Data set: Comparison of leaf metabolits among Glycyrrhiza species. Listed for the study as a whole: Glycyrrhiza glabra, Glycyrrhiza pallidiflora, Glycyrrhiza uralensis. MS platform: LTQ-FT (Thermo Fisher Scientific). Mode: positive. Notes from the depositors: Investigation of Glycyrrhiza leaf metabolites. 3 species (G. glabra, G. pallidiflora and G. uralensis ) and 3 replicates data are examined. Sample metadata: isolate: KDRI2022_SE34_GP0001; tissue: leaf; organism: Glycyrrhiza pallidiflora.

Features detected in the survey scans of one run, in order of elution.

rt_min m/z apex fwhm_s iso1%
46.35 425.233 4.9e4 8 31
46.35 447.215 4.4e4 10 -
46.35 775.385 4.0e4 10 38
46.35 380.032 3.8e4 19 22
46.35 770.430 3.4e4 10 35
46.35 770.454 2.6e4 10 37
46.35 875.478 2.6e4 16 71
46.35 379.039 2.0e4 27 -
46.39 731.247 4.7e4 13 38
46.39 709.232 3.9e4 13 48
46.39 775.410 3.1e4 13 28
46.39 860.487 2.3e4 21 -
46.43 709.252 3.4e4 13 41
46.43 557.384 1.9e4 13 27
46.46 754.475 5.0e4 13 56
46.46 759.392 3.0e4 11 52
46.46 759.416 2.6e4 13 56
46.46 719.437 1.9e4 15 57
46.46 701.427 1.8e4 11 -
46.50 854.528 2.8e4 21 -
46.54 859.483 4.0e4 23 -
46.61 773.409 2.6e4 10 58
46.70 1123.647 2.3e4 183 -
46.73 235.181 4.8e4 14 -
46.76 872.539 8.9e4 14 47
46.80 843.488 3.5e4 12 40
46.80 877.476 2.8e4 16 39
46.80 325.136 2.6e4 12 19
46.80 872.521 2.6e4 16 36
46.80 872.488 2.5e4 14 45
46.80 1049.502 2.4e4 10 57
46.80 355.154 2.3e4 10 22
46.83 877.443 4.0e4 14 49
46.83 593.276 2.1e4 24 42
46.86 376.038 8.6e4 16 -
46.86 779.307 3.3e4 30 38
46.93 856.494 5.0e4 21 -
46.93 405.206 3.7e4 11 -
46.93 445.199 3.4e4 9 25
46.93 423.217 2.9e4 11 -
46.93 440.243 2.3e4 9 28
46.93 705.421 1.8e4 17 35
46.97 856.525 4.4e4 21 38
47.04 411.217 9.1e4 11 24
47.04 757.414 9.0e4 13 39
47.04 861.449 8.7e4 21 52
47.04 861.481 7.6e4 23 44
47.04 430.736 2.5e4 21 44
47.04 857.497 2.3e4 21 -
47.04 411.205 2.1e4 11 17
47.12 391.191 1.0e5 10 27
47.12 840.548 9.0e4 19 50
47.12 235.181 6.3e4 8 -
47.12 845.456 3.8e4 21 57
47.12 373.180 3.0e4 8 17
47.12 845.487 2.7e4 23 75
47.12 391.180 2.1e4 10 21
47.15 309.999 3.0e4 13 -
47.21 407.222 2.8e4 7 -
47.30 407.222 3.1e4 7 -
47.39 235.181 5.3e4 11 -
47.45 859.483 8.8e4 29 52
47.48 859.434 2.1e4 29 55
47.50 235.181 6.5e4 40 9
47.50 353.139 6.0e4 8 23
47.50 393.206 5.5e4 10 -
47.50 411.217 5.0e4 10 19
47.50 1019.492 4.5e4 8 56
47.50 409.190 3.8e4 10 37
47.50 380.032 3.5e4 78 -
47.50 455.181 2.0e4 10 38
47.50 378.025 2.0e4 38 -
47.50 377.042 1.9e4 16 -
47.53 1031.481 2.9e4 10 59
47.56 622.264 1.9e4 10 9
47.64 308.001 4.6e4 34 -
47.66 849.459 7.2e4 11 61
47.66 1033.507 6.9e4 11 62
47.66 389.211 5.1e4 9 34
47.66 1067.479 5.0e4 12 73
47.66 407.211 3.1e4 11 24
47.66 871.441 2.6e4 8 53
47.66 407.218 2.3e4 11 24
47.66 849.441 2.1e4 9 54
47.66 849.410 2.0e4 9 63
47.69 622.264 2.9e4 11 -
47.69 859.466 1.8e4 31 -
47.71 1045.497 9.9e4 18 72
47.71 747.430 5.2e4 20 38
47.71 309.999 3.1e4 9 -
47.74 854.528 4.0e4 14 55
47.74 742.475 3.5e4 12 37
47.74 838.533 2.8e4 30 -
47.76 376.038 9.1e4 25 -
47.76 375.195 1.9e4 5 -
47.79 1230.549 2.0e4 35 35
47.82 1263.517 5.3e4 23 76
47.82 411.217 4.3e4 6 30
47.82 622.264 4.1e4 6 16
47.82 843.441 3.3e4 26 -
47.82 835.443 2.8e4 11 56
47.82 643.226 2.7e4 42 36
47.82 310.629 2.6e4 14 50
47.82 1053.463 2.3e4 11 76
47.82 310.636 1.9e4 22 53
47.84 1031.482 8.3e4 12 58
47.84 1019.491 4.3e4 14 55
47.84 393.196 2.5e4 12 -
47.86 843.471 2.9e4 26 -
47.89 411.217 3.8e4 5 34
47.92 309.999 3.4e4 8 -
47.92 622.265 3.0e4 10 -
47.92 1229.546 2.1e4 31 -
47.97 991.561 1.9e4 13 43
48.00 376.038 6.6e4 8 -
48.08 308.001 5.1e4 13 -
48.11 863.516 2.9e4 35 -
48.11 627.463 2.0e4 32 41
48.13 847.472 5.0e4 32 49
48.13 842.548 4.5e4 39 39
48.13 842.517 4.0e4 28 48
48.13 858.560 1.9e4 18 83
48.17 407.222 2.4e4 12 -
48.17 377.042 1.8e4 21 -
48.21 380.032 2.7e4 13 -
48.24 861.449 6.0e4 13 48
48.24 856.494 5.7e4 13 45
48.24 861.481 5.1e4 13 48
48.24 856.526 4.4e4 13 35
48.32 613.483 2.6e4 36 47
48.36 905.489 6.8e4 21 60
48.36 900.534 4.5e4 21 50
48.36 849.526 2.2e4 33 27
48.39 763.312 6.3e4 13 59
48.47 841.473 4.4e4 17 50
48.53 787.500 3.4e4 9 50
48.57 840.501 6.7e4 11 53
48.57 840.531 4.8e4 12 69
48.59 859.483 8.0e4 8 54
48.59 380.032 7.2e4 7 20
48.59 779.456 5.2e4 24 39
48.59 1015.497 3.4e4 8 85
48.59 782.253 3.3e4 8 52
48.59 422.739 3.2e4 8 75
48.59 389.211 2.5e4 8 -
48.59 1207.653 2.4e4 8 61
48.59 859.434 2.3e4 8 45
48.59 1127.668 2.3e4 8 -
48.59 422.747 2.3e4 8 67
48.59 854.527 1.9e4 12 -
48.59 376.043 1.8e4 46 19
48.62 235.181 7.5e4 84 14
48.62 407.222 7.2e4 8 23
48.62 792.563 5.7e4 48 67
48.62 307.994 3.7e4 47 -
48.62 378.025 3.7e4 49 19
48.62 311.995 3.6e4 11 -
48.62 376.035 3.6e4 24 -
48.62 797.476 3.4e4 18 48
48.62 1162.706 2.1e4 8 -
48.64 797.503 3.1e4 18 -
48.69 267.097 4.0e4 9 20
48.69 285.110 2.4e4 14 -
48.69 681.312 2.2e4 10 32
48.72 341.167 1.0e5 14 29
48.72 681.343 9.6e4 11 38
48.72 341.172 6.1e4 14 25
48.72 385.139 3.7e4 10 -
48.72 285.107 3.7e4 16 -
48.72 323.157 3.2e4 16 26
48.72 267.104 2.1e4 11 -
48.74 1007.557 6.9e4 37 54
48.74 267.097 4.5e4 16 18
48.74 811.921 1.9e4 19 -
48.76 653.460 6.9e4 19 36
48.76 377.042 4.3e4 11 -
48.76 311.995 3.8e4 19 -
48.78 799.310 3.2e4 8 49
48.78 777.328 3.1e4 11 71
48.78 625.276 2.3e4 23 -
48.78 380.022 1.9e4 23 -
48.81 811.419 6.4e4 20 -
48.81 747.289 5.8e4 17 36
48.81 376.029 5.2e4 47 17
48.81 385.139 5.1e4 9 15
48.81 609.271 3.9e4 47 -
48.81 810.400 3.5e4 20 -
48.81 610.260 3.0e4 49 -
48.81 309.991 2.3e4 49 -
48.83 380.032 6.0e4 29 24
48.86 647.395 4.1e4 9 28
48.88 414.742 4.0e4 9 34
48.88 609.452 3.0e4 9 42
48.88 414.754 2.8e4 9 31
48.88 824.538 2.6e4 11 28
48.88 414.751 2.3e4 8 38
48.88 1191.658 1.9e4 8 70
48.91 824.554 7.1e4 11 49
48.91 771.505 5.7e4 9 43
48.91 824.508 2.0e4 11 63
48.96 1002.601 3.1e4 38 62
48.99 396.225 3.8e4 6 -
49.01 747.416 2.1e4 18 29
49.04 311.996 2.3e4 11 -
49.06 265.086 2.9e4 15 -
49.09 377.201 3.2e4 9 29
49.11 789.438 8.9e4 12 55
49.11 707.507 5.4e4 18 49
49.11 747.393 2.8e4 21 29
49.11 513.261 2.6e4 18 19
49.11 339.156 2.5e4 17 -
49.11 1003.497 2.5e4 18 -
49.11 321.141 2.3e4 15 21
49.14 843.440 8.5e4 13 43
49.14 838.533 5.2e4 12 41
49.14 742.475 5.0e4 24 45
49.14 339.151 4.0e4 17 29
49.14 421.731 2.3e4 10 28
49.16 843.471 6.2e4 13 43
49.16 409.201 2.7e4 7 -
49.21 439.186 8.0e4 20 30
49.21 855.384 7.3e4 20 55
49.21 609.256 6.5e4 47 -
49.21 609.294 3.0e4 47 23
49.21 685.447 2.8e4 11 46
49.21 991.496 2.6e4 23 -
49.21 667.437 2.1e4 11 39
49.21 610.275 2.0e4 23 -
49.21 855.335 1.8e4 20 58
49.24 1101.697 4.6e4 16 69
49.24 379.039 2.9e4 10 -
49.24 691.404 2.4e4 14 -
49.24 791.457 2.0e4 12 33
49.26 409.201 4.4e4 10 -
49.29 309.999 5.3e4 10 -
49.38 986.606 7.4e4 34 52
49.54 822.538 4.0e4 12 50
49.54 827.448 3.3e4 16 52
49.54 827.477 3.1e4 14 64
49.63 841.472 2.8e4 12 42
49.63 380.032 2.5e4 38 -
49.65 759.430 3.4e4 20 58
49.65 409.201 1.9e4 9 43
49.74 376.038 8.4e4 15 -
49.74 493.329 3.1e4 13 23
49.74 367.227 2.1e4 11 26
49.77 235.181 6.7e4 43 -
49.77 511.209 4.8e4 13 42
49.84 1123.596 3.6e4 50 71
49.84 1123.647 2.7e4 63 62
50.06 376.038 8.4e4 13 -
50.09 311.995 9.1e4 11 13
50.09 307.994 8.3e4 11 -
50.09 540.613 6.9e4 9 72
50.09 309.991 6.0e4 9 16
50.09 307.998 4.5e4 11 -
50.09 405.196 2.5e4 9 -
50.11 625.276 5.6e4 15 -
50.11 304.641 3.9e4 10 -
50.11 309.995 3.6e4 11 -
50.11 304.634 3.1e4 13 40
50.11 405.209 2.0e4 15 -
50.11 1118.724 1.8e4 61 -
50.14 607.266 2.9e4 17 47
50.17 405.196 2.7e4 8 -
50.17 405.447 2.3e4 13 -
50.17 810.941 2.3e4 15 -
50.17 305.136 2.0e4 11 -
50.20 821.910 3.0e4 13 -
50.20 818.415 3.0e4 13 -
50.20 829.892 1.9e4 8 -
50.38 304.648 4.1e4 11 -
50.38 304.638 3.9e4 13 -
50.41 405.205 2.2e4 157 -
50.45 405.218 6.8e4 9 -
50.45 405.469 5.8e4 9 -
50.45 810.962 3.4e4 11 -
50.49 304.641 3.2e4 15 -
50.53 405.204 1.9e4 28 -
50.63 304.634 3.0e4 34 53
50.63 405.447 2.2e4 21 -
50.66 304.641 3.0e4 16 54
50.77 305.136 2.0e4 30 -
50.80 397.212 2.5e4 30 -
50.80 405.208 2.1e4 26 -
50.90 308.001 2.5e4 64 -
51.00 607.266 3.8e4 78 28
51.00 397.212 3.2e4 19 20
51.00 405.196 2.9e4 45 -
51.29 625.276 5.1e4 78 -
51.29 304.641 3.8e4 29 -
51.29 397.212 3.5e4 22 -
51.32 1102.701 7.5e4 155 41
51.32 405.196 2.4e4 18 -
51.32 405.447 2.1e4 84 -
51.36 811.903 1.9e4 71 -
51.39 818.916 2.0e4 140 -
51.42 610.260 7.8e4 162 -
51.42 610.275 5.9e4 117 -
51.42 811.403 5.6e4 157 -
51.42 811.376 4.9e4 157 -
51.42 405.196 2.4e4 10 41
51.42 305.136 2.2e4 43 -
51.42 405.208 2.1e4 33 -
51.42 309.998 2.0e4 54 -
51.42 405.459 1.8e4 80 -
51.46 304.634 3.1e4 127 -
51.59 811.921 5.4e4 159 10
51.62 821.408 5.1e4 151 -
51.62 405.196 2.7e4 22 -
51.62 818.414 2.2e4 74 -
51.65 1123.596 3.1e4 159 -
51.65 811.907 2.1e4 12 26
51.65 832.900 1.9e4 140 -
51.68 611.288 8.7e4 148 -
51.68 609.300 8.6e4 8 23
51.68 1124.720 7.5e4 10 27
51.68 811.938 6.8e4 12 -
51.68 405.214 4.8e4 8 30
51.68 405.465 3.5e4 8 -
51.68 607.277 3.1e4 20 -
51.68 625.288 3.1e4 13 -
51.68 304.646 3.0e4 8 -
51.68 397.217 2.9e4 12 -
51.68 304.637 2.8e4 12 -
51.68 609.238 2.2e4 26 -
51.79 397.212 3.2e4 29 -
51.89 304.641 3.6e4 34 39
52.09 405.447 1.8e4 20 -
52.19 405.209 2.2e4 85 34
52.23 405.196 2.6e4 44 -
52.59 397.212 3.2e4 40 20
52.59 1101.616 2.3e4 141 67
52.59 305.136 2.2e4 34 -
52.59 405.459 1.9e4 28 -
52.73 829.391 2.6e4 75 80
52.76 822.411 2.0e4 148 -
52.86 304.641 9.5e4 14 20
52.86 821.910 4.4e4 151 -
52.86 397.213 4.1e4 12 19
52.86 304.644 2.9e4 24 21
52.86 405.212 2.3e4 8 42
52.86 203.097 2.2e4 14 -
52.86 405.463 2.2e4 14 -
52.86 304.636 1.8e4 14 -
56.68 810.417 9.7e4 12 92
56.68 610.285 7.5e4 15 -
56.68 609.257 3.8e4 15 -
56.68 810.373 2.7e4 12 90
56.68 810.401 2.3e4 18 -
